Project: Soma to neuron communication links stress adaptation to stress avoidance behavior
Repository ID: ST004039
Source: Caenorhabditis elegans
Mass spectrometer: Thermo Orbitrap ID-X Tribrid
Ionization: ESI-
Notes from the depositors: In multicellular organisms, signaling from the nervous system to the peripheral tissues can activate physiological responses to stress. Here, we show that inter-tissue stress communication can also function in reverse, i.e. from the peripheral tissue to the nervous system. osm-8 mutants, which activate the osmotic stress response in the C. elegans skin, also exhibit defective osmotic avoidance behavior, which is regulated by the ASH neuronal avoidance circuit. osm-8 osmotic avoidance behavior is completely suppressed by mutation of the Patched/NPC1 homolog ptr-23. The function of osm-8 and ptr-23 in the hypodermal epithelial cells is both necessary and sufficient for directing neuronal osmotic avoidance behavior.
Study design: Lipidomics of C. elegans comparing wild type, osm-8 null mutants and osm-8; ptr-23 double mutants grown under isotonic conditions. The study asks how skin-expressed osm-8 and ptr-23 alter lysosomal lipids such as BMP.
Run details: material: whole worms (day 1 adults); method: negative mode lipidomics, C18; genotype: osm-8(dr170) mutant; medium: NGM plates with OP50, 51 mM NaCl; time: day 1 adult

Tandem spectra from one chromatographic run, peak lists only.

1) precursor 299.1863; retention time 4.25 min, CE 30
299.190; 100 / 217.004; 98 / 59.014; 82 / 87.009; 49 / 109.053; 27

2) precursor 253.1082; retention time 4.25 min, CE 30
209.155; 100 / 77.878; 15 / 62.930; 15

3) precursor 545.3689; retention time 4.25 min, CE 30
59.014; 100 / 87.009; 57 / 61.988; 44 / 59.048; 38 / 151.122; 35 / 65.041; 35 / 80.963; 34 / 132.972; 34

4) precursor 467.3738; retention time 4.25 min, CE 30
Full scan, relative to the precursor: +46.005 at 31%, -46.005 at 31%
467.373; 100 / 295.070; 51 / 61.988; 43 / 59.014; 27 / 293.069; 27 / 69.028; 22 / 87.009; 21 / 417.778; 21 / 235.292; 20 / 172.787; 20

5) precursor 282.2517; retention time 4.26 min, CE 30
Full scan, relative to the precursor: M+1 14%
282.252; 100 / 265.184; 6 / 171.985; 5 / 54.013; 5

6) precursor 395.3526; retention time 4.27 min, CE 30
395.357; 100 / 82.089; 12 / 56.987; 11 / 160.991; 11 / 332.365; 10

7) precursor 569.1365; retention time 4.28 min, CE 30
569.138; 100 / 353.037; 39 / 61.988; 31 / 248.230; 28

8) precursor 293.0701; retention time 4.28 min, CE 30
293.070; 100 / 193.160; 18 / 67.002; 10 / 122.036; 10 / 75.092; 9

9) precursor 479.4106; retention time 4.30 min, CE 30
479.411; 100 / 61.988; 36 / 140.012; 31 / 283.265; 30 / 187.080; 22 / 99.046; 20

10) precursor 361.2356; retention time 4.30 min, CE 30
59.014; 100 / 224.498; 56 / 277.664; 54 / 184.823; 47 / 272.823; 46 / 50.284; 44 / 94.402; 43

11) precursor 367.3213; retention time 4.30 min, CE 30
342.716; 100 / 110.923; 88

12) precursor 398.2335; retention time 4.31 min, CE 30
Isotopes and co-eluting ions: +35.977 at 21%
398.232; 100 / 136.731; 14 / 215.614; 13 / 110.194; 13 / 175.081; 11

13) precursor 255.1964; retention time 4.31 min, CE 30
255.233; 100 / 255.201; 3 / 255.304; 1 / 255.163; 1

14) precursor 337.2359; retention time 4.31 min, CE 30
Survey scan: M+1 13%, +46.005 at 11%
255.233; 100 / 337.236; 15 / 59.014; 11 / 244.738; 7 / 185.852; 5

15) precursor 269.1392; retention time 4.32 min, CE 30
57.024; 100

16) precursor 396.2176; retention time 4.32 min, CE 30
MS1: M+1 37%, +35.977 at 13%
396.218; 100 / 61.988; 12 / 248.849; 5 / 215.252; 5

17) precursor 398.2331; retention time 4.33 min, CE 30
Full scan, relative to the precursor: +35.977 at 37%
59.014; 100 / 56.422; 34 / 247.592; 31 / 106.781; 31 / 98.624; 29 / 247.657; 28 / 53.544; 28 / 149.086; 27 / 87.009; 27

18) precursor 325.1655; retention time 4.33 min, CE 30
51.796; 100 / 112.968; 93 / 89.253; 92 / 53.132; 91 / 50.775; 86 / 63.677; 84

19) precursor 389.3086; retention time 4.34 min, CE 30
59.014; 100

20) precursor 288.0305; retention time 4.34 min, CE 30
59.014; 100 / 227.974; 12 / 203.974; 11 / 185.963; 6

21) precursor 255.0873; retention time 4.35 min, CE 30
255.233; 100 / 255.201; 4 / 255.162; 1 / 255.304; 1

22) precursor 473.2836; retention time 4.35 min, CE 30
473.282; 100 / 59.014; 32 / 173.147; 7 / 388.797; 6 / 335.928; 5

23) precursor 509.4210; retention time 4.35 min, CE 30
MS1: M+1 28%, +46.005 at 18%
509.421; 100 / 61.988; 9 / 235.719; 8 / 209.349; 8 / 266.341; 7 / 250.916; 7

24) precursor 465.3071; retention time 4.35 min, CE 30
59.014; 100 / 293.069; 52 / 405.284; 46 / 61.988; 33 / 69.921; 33 / 121.029; 33 / 377.854; 30 / 73.029; 30 / 108.973; 26

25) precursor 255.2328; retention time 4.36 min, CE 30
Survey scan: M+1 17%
255.233; 100 / 255.203; 3 / 255.162; 1 / 255.303; 1 / 255.287; 1

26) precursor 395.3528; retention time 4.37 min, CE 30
395.357; 100 / 61.988; 13 / 65.462; 12

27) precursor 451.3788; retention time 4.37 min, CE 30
451.383; 100 / 61.988; 32 / 59.014; 27 / 121.029; 22 / 421.991; 19 / 248.101; 16 / 56.076; 15 / 320.948; 13

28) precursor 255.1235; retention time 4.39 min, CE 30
255.233; 100 / 255.201; 4 / 255.161; 1 / 255.287; 1

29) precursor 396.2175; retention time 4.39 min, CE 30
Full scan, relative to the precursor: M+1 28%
87.009; 100 / 360.898; 86 / 131.154; 77

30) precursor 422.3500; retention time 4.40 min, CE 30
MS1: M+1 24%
59.014; 100 / 61.988; 25 / 164.002; 19 / 214.866; 16

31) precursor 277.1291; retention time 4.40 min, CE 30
59.014; 100 / 217.108; 70 / 246.995; 57

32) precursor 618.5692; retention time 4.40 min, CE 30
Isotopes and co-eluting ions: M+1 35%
255.233; 100 / 100.934; 22 / 324.966; 16 / 66.695; 15

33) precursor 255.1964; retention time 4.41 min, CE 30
255.233; 100 / 255.202; 3 / 255.161; 1 / 255.304; 1

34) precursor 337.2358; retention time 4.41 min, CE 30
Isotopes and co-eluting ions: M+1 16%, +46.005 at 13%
255.233; 100 / 337.237; 17 / 59.014; 8 / 164.151; 6

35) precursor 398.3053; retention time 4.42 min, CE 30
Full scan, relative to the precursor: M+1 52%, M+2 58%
90.776; 100 / 191.733; 82 / 129.547; 81 / 78.832; 80 / 190.505; 79 / 251.590; 73

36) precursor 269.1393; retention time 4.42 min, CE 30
57.034; 100

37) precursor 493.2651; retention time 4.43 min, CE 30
297.280; 100 / 61.988; 9 / 196.038; 9 / 298.281; 5 / 169.874; 4 / 112.934; 4

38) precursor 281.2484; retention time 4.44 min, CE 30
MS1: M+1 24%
281.249; 100 / 281.183; 1 / 281.330; 1 / 281.141; 1 / 281.312; 1

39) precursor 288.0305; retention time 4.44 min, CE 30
59.014; 100 / 227.972; 15 / 203.974; 12 / 185.962; 4

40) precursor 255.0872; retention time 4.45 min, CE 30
255.233; 100 / 255.202; 3 / 255.162; 1 / 255.304; 1

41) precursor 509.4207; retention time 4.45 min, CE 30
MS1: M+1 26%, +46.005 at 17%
509.421; 100 / 61.988; 13 / 491.417; 10 / 340.145; 10

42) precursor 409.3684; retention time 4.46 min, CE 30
299.332; 100 / 55.062; 91 / 64.478; 86 / 53.473; 80 / 84.791; 71

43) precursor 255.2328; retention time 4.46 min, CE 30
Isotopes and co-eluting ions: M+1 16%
255.233; 100 / 255.202; 3 / 255.304; 1 / 255.162; 1

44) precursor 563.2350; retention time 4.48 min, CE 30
503.215; 100 / 519.691; 33 / 482.552; 31 / 236.262; 29 / 173.033; 27 / 146.907; 27

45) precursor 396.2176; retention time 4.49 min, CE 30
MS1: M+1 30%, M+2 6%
396.218; 100 / 61.988; 1

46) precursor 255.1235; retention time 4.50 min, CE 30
255.233; 100 / 255.202; 3 / 255.162; 1 / 255.303; 1 / 255.287; 1

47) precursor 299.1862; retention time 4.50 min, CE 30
217.003; 100 / 299.189; 73 / 87.008; 61 / 59.014; 57 / 75.912; 32 / 74.950; 27 / 97.066; 26

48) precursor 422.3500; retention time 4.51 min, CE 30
59.014; 100 / 101.678; 48 / 355.945; 45 / 352.322; 41

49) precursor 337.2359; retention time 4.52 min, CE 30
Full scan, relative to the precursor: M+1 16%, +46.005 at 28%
255.233; 100 / 59.014; 11 / 337.237; 10 / 255.201; 8 / 70.981; 6

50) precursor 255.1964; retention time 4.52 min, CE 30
255.233; 100 / 255.202; 3 / 255.162; 1 / 255.301; 1 / 255.287; 1

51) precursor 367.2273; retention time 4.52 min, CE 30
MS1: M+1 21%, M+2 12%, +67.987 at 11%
367.227; 100 / 215.052; 5 / 76.015; 5
